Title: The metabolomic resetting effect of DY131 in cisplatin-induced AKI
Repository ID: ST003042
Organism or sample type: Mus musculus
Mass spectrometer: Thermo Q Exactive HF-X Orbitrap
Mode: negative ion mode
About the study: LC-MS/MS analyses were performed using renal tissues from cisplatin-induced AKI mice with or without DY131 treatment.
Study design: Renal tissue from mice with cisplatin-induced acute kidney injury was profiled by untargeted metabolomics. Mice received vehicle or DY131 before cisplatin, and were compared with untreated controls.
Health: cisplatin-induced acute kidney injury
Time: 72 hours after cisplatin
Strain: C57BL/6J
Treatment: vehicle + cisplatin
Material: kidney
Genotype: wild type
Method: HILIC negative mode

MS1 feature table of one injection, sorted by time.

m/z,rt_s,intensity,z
160.039,598,1.3e4,-
166.983,599,1.8e5,-
137.939,599,1.2e5,-
232.924,599,1.0e5,-
146.045,599,4.2e4,-
237.091,599,4.0e4,-
330.901,599,3.9e4,-
292.892,599,3.5e4,-
132.029,599,3.3e4,-
328.184,599,1.8e4,-
335.902,599,1.8e4,-
360.935,599,1.7e4,-
186.076,599,1.6e4,-
256.960,600,5.2e4,-
300.967,601,3.6e4,-
209.934,602,3.7e4,-
310.902,602,2.6e4,-
286.911,603,3.5e4,-
308.186,603,1.3e4,-
370.868,603,1.1e4,-
257.960,603,9.9e3,-
334.938,604,1.6e4,-
338.896,604,8.8e3,-
233.924,605,1.9e4,-
211.931,605,1.7e4,-
254.882,606,1.6e4,-
276.931,606,1.6e4,-
211.108,606,1.5e4,-
299.971,607,1.1e4,-
301.968,608,7.7e3,-
156.990,609,6.1e4,-
196.994,610,1.6e5,-
210.931,610,1.3e5,-
336.898,610,6.8e4,1
173.956,610,6.1e4,-
250.981,610,4.0e4,-
153.029,610,1.2e4,-
235.953,611,1.2e5,-
183.004,611,1.1e4,-
112.954,616,6.0e4,-
211.930,616,1.2e4,-
237.950,616,1.1e4,-
95.951,617,7.0e4,-
313.931,617,2.5e4,-
278.000,617,1.8e4,-
169.086,620,1.2e4,-
158.910,622,2.5e4,-
108.044,622,1.6e4,-
310.174,622,1.2e4,-
223.028,622,9.7e3,-
112.998,623,5.8e4,-
173.081,623,1.9e4,-
200.911,623,9.6e3,-
306.171,624,8.6e3,-
200.022,625,1.3e4,-
182.045,625,9.0e3,-
282.252,626,1.2e4,-
328.184,626,9.9e3,-
254.881,626,8.9e3,-
212.092,627,8.9e3,-
253.217,628,2.1e4,-
418.901,628,1.4e4,-
249.152,628,1.2e4,-
246.981,628,9.2e3,-
208.013,628,8.7e3,-
211.108,629,6.1e3,-
207.157,630,8.0e3,-
280.236,632,1.3e4,-
85.028,633,6.1e4,-
163.017,633,1.5e4,-
153.029,633,1.2e4,-
117.927,633,1.1e4,-
398.124,635,8.2e3,-
242.103,635,8.1e3,-
310.174,637,1.1e4,-
93.033,638,1.6e4,-
172.097,641,9.1e3,-
221.066,643,3.1e4,-
269.212,643,1.1e4,-
160.039,644,1.5e4,-
153.037,645,1.2e4,-
390.177,647,9.8e3,-
268.130,647,8.2e3,-
107.049,647,7.6e3,-
284.267,649,2.1e4,-
211.133,650,8.8e3,-
241.217,653,1.5e4,-
209.165,654,9.5e3,-
267.090,655,1.3e4,-
208.983,656,2.7e4,-
159.065,656,2.1e4,-
343.898,656,1.3e4,-
396.146,656,9.1e3,-
129.091,657,5.4e4,-
184.937,657,3.2e4,-
269.915,657,1.3e4,-
112.998,658,5.2e4,-
209.948,658,1.1e4,-
101.980,659,4.3e4,-
191.988,659,9.5e3,-
